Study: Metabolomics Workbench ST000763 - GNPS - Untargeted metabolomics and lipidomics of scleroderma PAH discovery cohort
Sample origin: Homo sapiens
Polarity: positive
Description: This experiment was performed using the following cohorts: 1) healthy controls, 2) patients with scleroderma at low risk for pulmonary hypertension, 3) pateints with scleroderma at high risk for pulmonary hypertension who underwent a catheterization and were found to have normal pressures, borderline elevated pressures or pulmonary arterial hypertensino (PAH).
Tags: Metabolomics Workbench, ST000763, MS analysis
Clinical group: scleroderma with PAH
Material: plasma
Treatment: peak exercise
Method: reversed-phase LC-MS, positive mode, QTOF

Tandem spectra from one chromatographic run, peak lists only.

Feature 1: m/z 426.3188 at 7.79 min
100.1138, 4 / 162.9464, 11
184.0743, 2 / 222.0159, 3
262.2514, 9 / 295.2066, 2
308.2147, 2 / 381.1550, 2
417.3112, 18 / 426.3179, 100

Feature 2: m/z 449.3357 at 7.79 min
59.0624, 65 / 350.3401, 17
419.3144, 6 / 419.3463, 4
449.3378, 100

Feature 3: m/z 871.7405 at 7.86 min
184.0728, 15 / 766.6541, 5
813.6822, 100 / 871.7348, 34

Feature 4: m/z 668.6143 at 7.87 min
55.0566, 1 / 88.1110, 1
100.1136, 15 / 339.2947, 2
371.3507, 1 / 633.5507, 4
650.6085, 8 / 650.6403, 1
668.6205, 100

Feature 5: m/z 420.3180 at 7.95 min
162.9436, 10 / 222.0106, 4
250.2564, 5 / 264.2698, 5
309.0445, 4 / 313.0082, 6
325.0473, 14 / 385.3458, 5
411.3109, 27 / 420.3203, 100

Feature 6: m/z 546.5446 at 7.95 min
89.0595, 7 / 133.0846, 4
151.0946, 37 / 224.2408, 2
333.2976, 4 / 347.3172, 7
529.3514, 4 / 546.5413, 100

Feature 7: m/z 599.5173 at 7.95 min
59.0626, 14 / 159.1106, 1
313.2761, 1 / 413.2687, 8
582.4231, 2 / 599.5110, 100

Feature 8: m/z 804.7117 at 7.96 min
184.0727, 100 / 185.0757, 35
186.0776, 24 / 413.2685, 18
414.2711, 14 / 621.4867, 7
745.4699, 12 / 786.6798, 7
801.6821, 6

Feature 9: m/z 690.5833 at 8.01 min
184.0731, 7 / 369.3409, 9
399.3232, 33 / 417.3321, 11
575.5037, 22 / 655.5624, 36
673.5350, 24 / 673.5891, 11
673.6490, 6 / 690.5928, 100

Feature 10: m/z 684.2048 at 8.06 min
207.0285, 2 / 221.0868, 4
266.9988, 2 / 281.0506, 3
341.0180, 15 / 355.0689, 9
400.9724, 2 / 429.0893, 24
475.0085, 2 / 684.1994, 100

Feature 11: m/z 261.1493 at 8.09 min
98.9765, 100 / 99.9793, 41
140.0008, 41 / 141.0067, 24
141.0398, 36 / 159.0306, 32
200.0177, 22 / 201.1094, 18
219.1254, 19 / 220.0910, 17

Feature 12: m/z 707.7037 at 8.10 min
88.1132, 13 / 262.2540, 7
584.5831, 8 / 590.5642, 10
590.5933, 21 / 602.5878, 25
608.5864, 6 / 620.5814, 8
672.5687, 5 / 707.6938, 100
